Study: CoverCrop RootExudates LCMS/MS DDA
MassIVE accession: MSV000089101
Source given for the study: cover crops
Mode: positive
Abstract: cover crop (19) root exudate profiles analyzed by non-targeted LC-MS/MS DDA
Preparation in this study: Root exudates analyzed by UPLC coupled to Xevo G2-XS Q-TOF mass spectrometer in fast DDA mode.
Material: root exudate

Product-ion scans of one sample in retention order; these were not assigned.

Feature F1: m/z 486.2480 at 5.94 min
mz=461.2091, rel=39.0; mz=440.8885, rel=35.0; mz=389.2290, rel=45.5; mz=322.2312, rel=100.0; mz=317.2123, rel=40.7

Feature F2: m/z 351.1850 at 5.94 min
mz=334.0732, rel=30.1; mz=333.2173, rel=100.0; mz=333.2036, rel=34.6; mz=311.1155, rel=23.2; mz=293.1639, rel=18.5; mz=293.1359, rel=24.7; mz=291.1917, rel=33.2; mz=291.1486, rel=19.3; mz=287.1294, rel=20.1; mz=279.1930, rel=17.8; mz=269.1701, rel=33.2; mz=265.0626, rel=48.7; mz=265.0360, rel=23.9; mz=263.0786, rel=20.1; mz=247.1206, rel=18.5; mz=234.1399, rel=20.8; mz=229.0014, rel=21.6; mz=220.0014, rel=21.6; mz=202.1231, rel=17.0; mz=194.1239, rel=44.8; mz=193.0891, rel=23.2; mz=185.1350, rel=22.4; mz=167.0750, rel=17.0; mz=156.0600, rel=30.9; mz=141.0736, rel=19.3; mz=138.0975, rel=56.4; mz=122.0721, rel=21.6; mz=92.0663, rel=64.1

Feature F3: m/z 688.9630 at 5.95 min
mz=673.3485, rel=61.8; mz=664.3973, rel=65.4; mz=657.3531, rel=60.0; mz=656.8492, rel=43.6; mz=654.3301, rel=41.8; mz=654.1396, rel=56.4; mz=648.3835, rel=63.7; mz=645.3707, rel=43.6; mz=624.9785, rel=52.7; mz=613.2494, rel=56.4; mz=555.3143, rel=69.1; mz=491.0423, rel=63.7; mz=421.1664, rel=45.5; mz=417.2161, rel=47.3; mz=412.1451, rel=50.9; mz=411.1887, rel=43.6; mz=410.2606, rel=41.8; mz=367.2890, rel=49.1; mz=322.2093, rel=41.8; mz=321.1952, rel=47.3; mz=321.0335, rel=100.0; mz=318.1275, rel=41.8; mz=289.0831, rel=43.6; mz=259.1632, rel=52.7; mz=251.0951, rel=63.7; mz=223.0729, rel=74.6; mz=155.0736, rel=49.1; mz=112.0717, rel=50.9

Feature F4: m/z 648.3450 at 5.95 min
mz=648.3607, rel=100.0

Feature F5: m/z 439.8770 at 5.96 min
mz=436.3215, rel=41.4; mz=380.2384, rel=34.7; mz=353.0449, rel=39.7; mz=341.2427, rel=35.5; mz=340.1328, rel=35.5; mz=319.1292, rel=43.1; mz=307.0395, rel=28.7; mz=276.2484, rel=33.0; mz=269.0980, rel=34.7; mz=259.2092, rel=29.6; mz=256.2018, rel=30.4; mz=251.1639, rel=33.8; mz=223.0997, rel=48.2; mz=210.1897, rel=29.6; mz=209.1670, rel=36.4; mz=207.0637, rel=91.8; mz=198.0806, rel=61.7; mz=163.1227, rel=35.5; mz=150.0657, rel=32.1; mz=147.0434, rel=32.1; mz=133.0868, rel=55.8; mz=123.1223, rel=38.9; mz=121.0741, rel=33.8; mz=114.0965, rel=100.0; mz=112.1127, rel=35.5; mz=106.0397, rel=27.9; mz=104.1096, rel=30.4; mz=80.0546, rel=27.9

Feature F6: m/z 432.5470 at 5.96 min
mz=415.2107, rel=22.9; mz=391.1833, rel=28.3; mz=389.1464, rel=21.7; mz=387.2496, rel=19.9; mz=387.2321, rel=27.7; mz=337.9637, rel=29.5; mz=326.2932, rel=28.3; mz=310.2122, rel=28.3; mz=290.2269, rel=22.3; mz=288.0601, rel=31.3; mz=281.1353, rel=95.2; mz=265.2367, rel=22.9; mz=260.0663, rel=21.7; mz=257.0938, rel=22.3; mz=247.0601, rel=100.0; mz=212.1721, rel=28.3; mz=203.1028, rel=21.7; mz=202.0962, rel=38.5; mz=199.0880, rel=23.5; mz=175.0670, rel=25.3; mz=174.1366, rel=19.3; mz=166.0855, rel=18.7; mz=133.0862, rel=50.0; mz=129.0525, rel=19.3; mz=114.0901, rel=51.8; mz=112.1151, rel=19.9; mz=100.1209, rel=30.1; mz=89.0592, rel=41.0

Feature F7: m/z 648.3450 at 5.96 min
mz=648.3611, rel=100.0

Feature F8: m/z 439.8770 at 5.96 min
mz=436.3228, rel=25.3; mz=423.1771, rel=18.8; mz=422.3437, rel=26.4; mz=396.2698, rel=28.5; mz=354.0333, rel=35.0; mz=353.0462, rel=100.0; mz=353.0296, rel=31.8; mz=339.1546, rel=43.6; mz=318.0808, rel=18.3; mz=314.9632, rel=41.5; mz=309.2500, rel=21.0; mz=257.2412, rel=23.7; mz=224.1049, rel=18.8; mz=213.1944, rel=71.0; mz=211.1463, rel=28.5; mz=210.1464, rel=40.0; mz=207.1385, rel=18.8; mz=203.0731, rel=23.7; mz=196.1745, rel=65.1; mz=186.0950, rel=29.6; mz=185.0526, rel=18.3; mz=173.1307, rel=28.0; mz=167.0474, rel=29.1; mz=148.1208, rel=18.3; mz=139.0392, rel=25.3; mz=135.1175, rel=18.3; mz=126.1356, rel=22.1; mz=114.0962, rel=80.8

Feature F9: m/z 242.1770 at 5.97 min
mz=228.0488, rel=87.3; mz=228.0406, rel=72.5; mz=212.1351, rel=28.2; mz=200.0485, rel=50.5; mz=182.0986, rel=34.8; mz=169.1013, rel=35.5; mz=154.0855, rel=31.9; mz=147.0537, rel=26.1; mz=147.0426, rel=42.7; mz=145.1089, rel=29.0; mz=144.0635, rel=23.2; mz=141.0693, rel=62.3; mz=129.0707, rel=100.0; mz=128.0669, rel=98.7; mz=128.0603, rel=42.0; mz=125.1063, rel=23.2; mz=117.0770, rel=39.1; mz=117.0663, rel=44.2; mz=115.0615, rel=32.6; mz=105.0757, rel=29.0; mz=105.0709, rel=31.2; mz=105.0343, rel=65.9; mz=97.1039, rel=89.1; mz=91.0541, rel=77.5; mz=83.0865, rel=28.2; mz=81.0681, rel=26.1; mz=67.0592, rel=26.8; mz=65.0381, rel=27.5

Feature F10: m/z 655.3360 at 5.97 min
mz=646.3087, rel=54.4; mz=645.3156, rel=91.4; mz=633.6124, rel=56.5; mz=632.2269, rel=63.1; mz=605.7980, rel=54.4; mz=605.4235, rel=58.7; mz=600.5925, rel=100.0; mz=551.9545, rel=63.1; mz=546.2426, rel=78.3; mz=511.1438, rel=56.5; mz=496.2877, rel=65.2; mz=496.1743, rel=54.4; mz=484.2919, rel=60.9; mz=480.1220, rel=60.9; mz=475.2731, rel=65.2; mz=453.1615, rel=67.4; mz=451.7228, rel=58.7; mz=372.1859, rel=58.7; mz=331.2085, rel=80.4; mz=313.1815, rel=58.7; mz=301.0795, rel=93.5; mz=298.1426, rel=65.2; mz=298.1144, rel=67.4; mz=251.1523, rel=54.4; mz=191.1837, rel=56.5; mz=142.1283, rel=54.4; mz=133.0976, rel=100.0; mz=101.0072, rel=58.7

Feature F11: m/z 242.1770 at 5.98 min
mz=228.0537, rel=31.4; mz=228.0377, rel=76.3; mz=227.1635, rel=25.2; mz=224.1433, rel=43.7; mz=212.0522, rel=29.6; mz=200.0773, rel=22.2; mz=200.0476, rel=28.1; mz=185.1253, rel=32.6; mz=172.0598, rel=38.5; mz=169.1025, rel=34.1; mz=169.0176, rel=21.5; mz=154.0776, rel=65.2; mz=147.0503, rel=100.0; mz=147.0368, rel=34.1; mz=145.1023, rel=31.8; mz=142.1272, rel=21.5; mz=141.0753, rel=37.7; mz=141.0659, rel=35.2; mz=133.0698, rel=30.4; mz=129.0702, rel=77.0; mz=127.0531, rel=50.4; mz=117.0656, rel=32.6; mz=116.0683, rel=24.4; mz=115.0581, rel=45.9; mz=105.0694, rel=28.1; mz=100.1143, rel=62.9; mz=91.0564, rel=31.8; mz=83.0842, rel=23.7

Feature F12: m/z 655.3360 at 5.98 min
mz=621.3264, rel=67.8; mz=613.3041, rel=58.9; mz=611.3713, rel=44.7; mz=609.2516, rel=67.8; mz=601.3083, rel=55.4; mz=575.2461, rel=100.0; mz=568.1785, rel=51.8; mz=556.1642, rel=57.1; mz=555.2585, rel=46.4; mz=542.1385, rel=46.4; mz=542.1120, rel=44.7; mz=529.1733, rel=85.7; mz=525.7809, rel=46.4; mz=511.1314, rel=60.7; mz=508.2238, rel=73.2; mz=504.2469, rel=53.6; mz=492.8125, rel=82.2; mz=475.1113, rel=46.4; mz=464.8271, rel=67.8; mz=356.2010, rel=50.0; mz=349.0735, rel=48.2; mz=342.1776, rel=60.6; mz=327.1150, rel=51.8; mz=301.0830, rel=55.4; mz=262.2177, rel=48.2; mz=117.0555, rel=51.8; mz=116.0694, rel=50.0; mz=89.0630, rel=58.9

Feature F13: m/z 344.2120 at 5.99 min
mz=242.1427, rel=3.6; mz=153.1096, rel=6.0; mz=153.0951, rel=4.8; mz=152.1178, rel=18.0; mz=152.1065, rel=100.0; mz=125.0982, rel=3.6; mz=124.1191, rel=9.2; mz=124.1124, rel=21.7; mz=107.0840, rel=7.9; mz=100.1119, rel=10.6; mz=79.0566, rel=4.4

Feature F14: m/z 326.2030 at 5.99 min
mz=244.1474, rel=5.9; mz=239.1236, rel=8.9; mz=223.1205, rel=10.2; mz=213.2152, rel=11.0; mz=212.9527, rel=4.3; mz=212.0833, rel=4.7; mz=212.0666, rel=9.4; mz=191.1469, rel=4.5; mz=180.1022, rel=5.2; mz=171.1161, rel=6.5; mz=167.1415, rel=4.3; mz=159.0726, rel=5.5; mz=152.1164, rel=21.8; mz=152.1066, rel=100.0; mz=137.1020, rel=7.9; mz=135.0783, rel=7.4; mz=131.0872, rel=5.0; mz=125.0980, rel=9.5; mz=124.1144, rel=26.9; mz=124.1049, rel=9.7; mz=123.0846, rel=4.0; mz=119.0953, rel=4.0; mz=113.0639, rel=6.7; mz=107.0860, rel=35.6; mz=106.9074, rel=6.0; mz=105.0665, rel=4.0; mz=100.1102, rel=12.9; mz=83.0861, rel=6.3

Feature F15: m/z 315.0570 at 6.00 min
mz=301.0677, rel=7.9; mz=300.0632, rel=91.7; mz=297.0770, rel=7.7; mz=287.0929, rel=20.4; mz=283.0619, rel=6.4; mz=282.0520, rel=12.3; mz=272.0693, rel=23.1; mz=260.1019, rel=7.0; mz=259.0969, rel=60.7; mz=257.0459, rel=3.9; mz=256.0711, rel=9.4; mz=255.0657, rel=75.5; mz=244.0728, rel=7.6; mz=240.0419, rel=8.5; mz=227.0709, rel=10.2; mz=212.2037, rel=5.4; mz=176.0462, rel=5.8; mz=175.0392, rel=78.3; mz=168.0383, rel=4.2; mz=167.0340, rel=100.0; mz=163.0401, rel=15.5; mz=152.0110, rel=5.6; mz=149.0605, rel=6.1; mz=148.0529, rel=13.7; mz=139.0401, rel=24.5; mz=121.0654, rel=4.8; mz=119.0497, rel=8.4; mz=111.0456, rel=5.5

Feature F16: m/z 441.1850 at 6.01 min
mz=398.2697, rel=7.1; mz=367.1732, rel=4.8; mz=354.0348, rel=10.2; mz=353.0224, rel=5.0; mz=323.2389, rel=14.1; mz=293.9143, rel=4.8; mz=276.7266, rel=6.9; mz=268.1315, rel=8.5; mz=267.1219, rel=100.0; mz=253.1077, rel=38.7; mz=245.1828, rel=5.0; mz=245.1402, rel=6.6; mz=245.1306, rel=7.7; mz=231.1221, rel=9.2; mz=228.1570, rel=4.7; mz=213.1988, rel=5.0; mz=211.0968, rel=62.1; mz=207.1644, rel=14.3; mz=197.0886, rel=16.8; mz=197.0767, rel=48.4; mz=196.1708, rel=7.2; mz=171.1035, rel=15.5; mz=155.1251, rel=4.7; mz=150.0388, rel=7.7; mz=142.1246, rel=6.5; mz=139.1156, rel=5.8; mz=125.1016, rel=5.3; mz=114.0870, rel=7.2

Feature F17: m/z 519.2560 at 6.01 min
mz=502.2310, rel=32.2; mz=500.4771, rel=32.2; mz=498.7400, rel=35.5; mz=498.7175, rel=85.9; mz=498.2305, rel=66.2; mz=489.1924, rel=36.4; mz=486.2628, rel=100.0; mz=475.3051, rel=52.9; mz=466.2909, rel=34.7; mz=459.2399, rel=34.7; mz=456.1340, rel=30.6; mz=447.2909, rel=35.5; mz=440.2355, rel=30.6; mz=434.2964, rel=60.4; mz=422.2964, rel=31.4; mz=381.2536, rel=33.9; mz=376.8778, rel=52.1; mz=364.0878, rel=60.4; mz=356.9695, rel=44.6; mz=337.2224, rel=35.5; mz=327.2162, rel=57.9; mz=243.1215, rel=34.7; mz=229.0488, rel=56.2; mz=209.0221, rel=41.3; mz=194.0617, rel=33.1; mz=161.9447, rel=43.0; mz=155.1312, rel=34.7

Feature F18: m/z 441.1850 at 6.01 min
mz=424.2229, rel=8.5; mz=397.3252, rel=9.6; mz=362.2866, rel=11.9; mz=343.2043, rel=10.0; mz=341.0776, rel=8.5; mz=268.1215, rel=16.4; mz=267.1214, rel=93.1; mz=253.1062, rel=29.7; mz=252.0758, rel=8.7; mz=245.1388, rel=30.9; mz=232.1260, rel=12.4; mz=231.1293, rel=23.2; mz=223.1164, rel=8.5; mz=211.0982, rel=72.6; mz=210.1466, rel=14.7; mz=197.0835, rel=100.0; mz=197.0766, rel=42.7; mz=171.1018, rel=19.4; mz=154.1222, rel=11.5; mz=135.1267, rel=8.7; mz=125.0994, rel=9.0; mz=114.0979, rel=15.3; mz=112.1230, rel=10.9; mz=112.1148, rel=15.6; mz=110.0701, rel=10.7; mz=97.1035, rel=9.4; mz=83.0987, rel=9.0; mz=70.0694, rel=14.3

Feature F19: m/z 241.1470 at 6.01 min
mz=226.1620, rel=68.0; mz=213.1609, rel=32.0; mz=212.0614, rel=33.3; mz=199.1341, rel=100.0; mz=198.1216, rel=44.0; mz=197.1186, rel=37.3; mz=185.1170, rel=58.7; mz=183.0663, rel=32.0; mz=179.0507, rel=29.3; mz=171.0109, rel=37.3; mz=168.0921, rel=29.3; mz=167.0675, rel=32.0; mz=165.0732, rel=34.7; mz=159.1031, rel=60.0; mz=159.0916, rel=45.3; mz=155.0527, rel=33.3; mz=152.0599, rel=77.3; mz=147.9998, rel=29.3; mz=144.0918, rel=33.3; mz=143.9471, rel=41.3; mz=129.0742, rel=37.3; mz=124.9977, rel=68.0; mz=119.0845, rel=28.0; mz=118.0733, rel=34.7; mz=96.0888, rel=70.7; mz=91.0559, rel=28.5; mz=67.0536, rel=29.3; mz=66.0361, rel=28.0

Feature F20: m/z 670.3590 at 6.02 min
mz=670.3735, rel=100.0

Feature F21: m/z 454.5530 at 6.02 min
mz=438.3513, rel=38.2; mz=437.3579, rel=48.0; mz=437.3370, rel=84.8; mz=420.3544, rel=41.9; mz=419.3296, rel=76.4; mz=393.1367, rel=48.2; mz=391.2327, rel=34.6; mz=355.2284, rel=46.4; mz=354.0764, rel=84.7; mz=296.7481, rel=37.3; mz=217.1595, rel=38.2; mz=215.1809, rel=45.5; mz=211.1461, rel=44.6; mz=211.0858, rel=75.6; mz=209.0860, rel=81.9; mz=209.0743, rel=67.3; mz=201.1595, rel=60.1; mz=200.1190, rel=51.9; mz=187.1556, rel=45.5; mz=173.1300, rel=51.9; mz=145.1023, rel=46.4; mz=135.1161, rel=39.1; mz=133.1086, rel=39.1; mz=133.1017, rel=100.0; mz=119.0862, rel=41.0; mz=113.0637, rel=36.4; mz=105.0697, rel=33.7; mz=100.1202, rel=35.5

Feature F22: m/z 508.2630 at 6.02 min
mz=506.2350, rel=35.5; mz=491.2717, rel=100.0; mz=490.2649, rel=59.1; mz=488.1901, rel=45.1; mz=483.2641, rel=35.5; mz=464.3030, rel=38.7; mz=443.7366, rel=41.9; mz=439.2680, rel=45.1; mz=436.8379, rel=40.9; mz=415.1664, rel=43.0; mz=408.2914, rel=47.3; mz=408.2758, rel=50.5; mz=391.2278, rel=35.5; mz=385.8299, rel=33.3; mz=381.1712, rel=50.5; mz=379.7836, rel=54.2; mz=370.7712, rel=36.5; mz=353.2855, rel=44.1; mz=341.7548, rel=35.5; mz=326.2474, rel=47.3; mz=323.2238, rel=38.7; mz=300.7191, rel=39.8; mz=275.1499, rel=48.4; mz=259.1696, rel=35.5; mz=232.0717, rel=46.2; mz=210.1952, rel=77.4; mz=182.1505, rel=32.3; mz=128.0766, rel=32.3

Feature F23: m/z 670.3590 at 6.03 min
mz=652.4781, rel=60.5; mz=635.2985, rel=81.5; mz=634.3640, rel=87.7; mz=503.2154, rel=100.0; mz=484.0271, rel=67.9; mz=393.2834, rel=54.3; mz=133.0894, rel=49.4

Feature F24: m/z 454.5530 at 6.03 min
mz=437.3550, rel=47.4; mz=421.4513, rel=100.0; mz=420.2394, rel=57.9; mz=418.3167, rel=66.3; mz=418.3024, rel=50.5; mz=414.0551, rel=37.9; mz=409.3398, rel=44.2; mz=397.1769, rel=74.8; mz=396.1024, rel=53.7; mz=313.1350, rel=67.4; mz=294.2542, rel=40.0; mz=291.2106, rel=37.9; mz=266.1127, rel=35.8; mz=255.2110, rel=36.8; mz=228.1686, rel=35.8; mz=211.1665, rel=38.9; mz=210.1540, rel=40.0; mz=210.0895, rel=43.2; mz=209.0801, rel=70.5; mz=205.0696, rel=69.5; mz=203.1761, rel=49.5; mz=187.1561, rel=37.9; mz=147.1211, rel=49.5; mz=145.1096, rel=51.6; mz=135.1080, rel=37.9; mz=119.0879, rel=51.6; mz=117.0780, rel=50.5; mz=58.0397, rel=57.9

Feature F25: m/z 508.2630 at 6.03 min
mz=505.1474, rel=43.8; mz=499.7534, rel=100.0; mz=491.2253, rel=65.0; mz=491.1424, rel=56.3; mz=483.7721, rel=36.2; mz=472.0732, rel=53.8; mz=451.3362, rel=58.8; mz=443.8375, rel=42.5; mz=437.3013, rel=42.5; mz=436.3062, rel=90.0; mz=426.1430, rel=43.8; mz=424.2166, rel=37.5; mz=416.8072, rel=61.2; mz=416.2894, rel=37.5; mz=414.2263, rel=43.8; mz=408.7948, rel=53.8; mz=399.2747, rel=38.8; mz=373.9771, rel=47.5; mz=364.1405, rel=43.8; mz=348.2668, rel=57.5; mz=335.7515, rel=75.0; mz=326.1400, rel=36.2; mz=311.2298, rel=60.0; mz=297.2215, rel=46.3; mz=223.1488, rel=50.0; mz=210.1622, rel=60.0; mz=159.1168, rel=37.5; mz=131.0930, rel=38.8

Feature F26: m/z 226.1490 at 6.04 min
mz=180.1751, rel=15.7; mz=154.0750, rel=10.1; mz=138.1252, rel=11.5; mz=131.0836, rel=21.6; mz=125.1002, rel=11.2; mz=124.1174, rel=19.4; mz=122.1057, rel=15.4; mz=121.1030, rel=53.5; mz=107.0858, rel=69.1; mz=105.0761, rel=12.5; mz=105.0689, rel=17.4; mz=100.0789, rel=36.3; mz=97.1000, rel=28.0; mz=97.0669, rel=21.1; mz=96.0781, rel=13.5; mz=95.0881, rel=88.8; mz=93.0704, rel=100.0; mz=91.0545, rel=63.9; mz=83.0914, rel=14.2; mz=83.0843, rel=31.3; mz=81.0720, rel=34.8; mz=79.0548, rel=73.3; mz=77.0396, rel=17.1; mz=71.0883, rel=12.1; mz=69.0733, rel=40.3; mz=67.0576, rel=17.8; mz=67.0529, rel=14.3; mz=55.0547, rel=22.8

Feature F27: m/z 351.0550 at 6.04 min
mz=333.1701, rel=42.2; mz=309.0898, rel=40.5; mz=308.1674, rel=24.8; mz=277.2285, rel=28.9; mz=270.1608, rel=43.0; mz=262.1066, rel=29.8; mz=262.0824, rel=23.1; mz=256.1426, rel=23.1; mz=252.1710, rel=31.4; mz=251.0272, rel=32.9; mz=247.1366, rel=49.6; mz=237.1312, rel=25.6; mz=235.1394, rel=23.1; mz=219.1620, rel=32.3; mz=187.0811, rel=34.7; mz=180.1458, rel=24.0; mz=178.1298, rel=29.8; mz=163.0453, rel=42.2; mz=154.9837, rel=40.5; mz=149.0737, rel=40.5; mz=137.1415, rel=29.8; mz=135.1134, rel=23.1; mz=134.1127, rel=41.3; mz=128.1521, rel=100.0; mz=116.0763, rel=24.8; mz=81.0729, rel=26.5; mz=77.0434, rel=29.8; mz=69.0770, rel=49.6

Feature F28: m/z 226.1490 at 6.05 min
mz=156.1770, rel=27.9; mz=145.1031, rel=13.9; mz=138.1312, rel=25.9; mz=131.0895, rel=29.8; mz=124.1110, rel=25.8; mz=122.0996, rel=13.6; mz=121.1034, rel=89.8; mz=111.0797, rel=20.2; mz=110.0968, rel=15.2; mz=107.0921, rel=14.5; mz=107.0859, rel=66.2; mz=97.1056, rel=14.0; mz=97.0991, rel=14.3; mz=97.0664, rel=33.3; mz=96.0817, rel=17.2; mz=95.0873, rel=68.0; mz=93.0721, rel=100.0; mz=91.0547, rel=59.0; mz=83.0926, rel=26.9; mz=83.0837, rel=14.3; mz=82.0642, rel=14.8; mz=81.0717, rel=77.9; mz=81.0670, rel=20.5; mz=79.0565, rel=40.1; mz=79.0517, rel=31.1; mz=77.0401, rel=24.8; mz=69.0692, rel=40.0; mz=67.0549, rel=18.0

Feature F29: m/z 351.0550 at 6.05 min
mz=333.2035, rel=17.4; mz=311.1312, rel=21.7; mz=310.9911, rel=23.2; mz=291.1536, rel=45.6; mz=287.1410, rel=19.6; mz=270.0794, rel=18.1; mz=266.1692, rel=29.7; mz=266.1058, rel=18.8; mz=250.8779, rel=20.3; mz=234.1462, rel=21.0; mz=233.0327, rel=24.6; mz=221.1111, rel=23.2; mz=193.9837, rel=18.1; mz=189.0955, rel=20.3; mz=187.1210, rel=18.1; mz=163.1174, rel=18.1; mz=163.0812, rel=21.0; mz=161.1357, rel=32.6; mz=155.0548, rel=24.6; mz=145.1108, rel=29.7; mz=145.0987, rel=36.2; mz=137.0938, rel=17.4; mz=135.0835, rel=29.0; mz=117.0665, rel=19.6; mz=112.0434, rel=21.7; mz=105.0351, rel=16.7; mz=95.0929, rel=100.0; mz=83.0882, rel=17.4

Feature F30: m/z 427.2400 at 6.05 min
mz=327.1694, rel=6.5; mz=269.1395, rel=7.3; mz=254.1998, rel=5.0; mz=242.2222, rel=51.1; mz=242.2112, rel=100.0; mz=205.0507, rel=5.5; mz=188.0891, rel=5.5; mz=142.1319, rel=20.3; mz=142.1230, rel=80.3
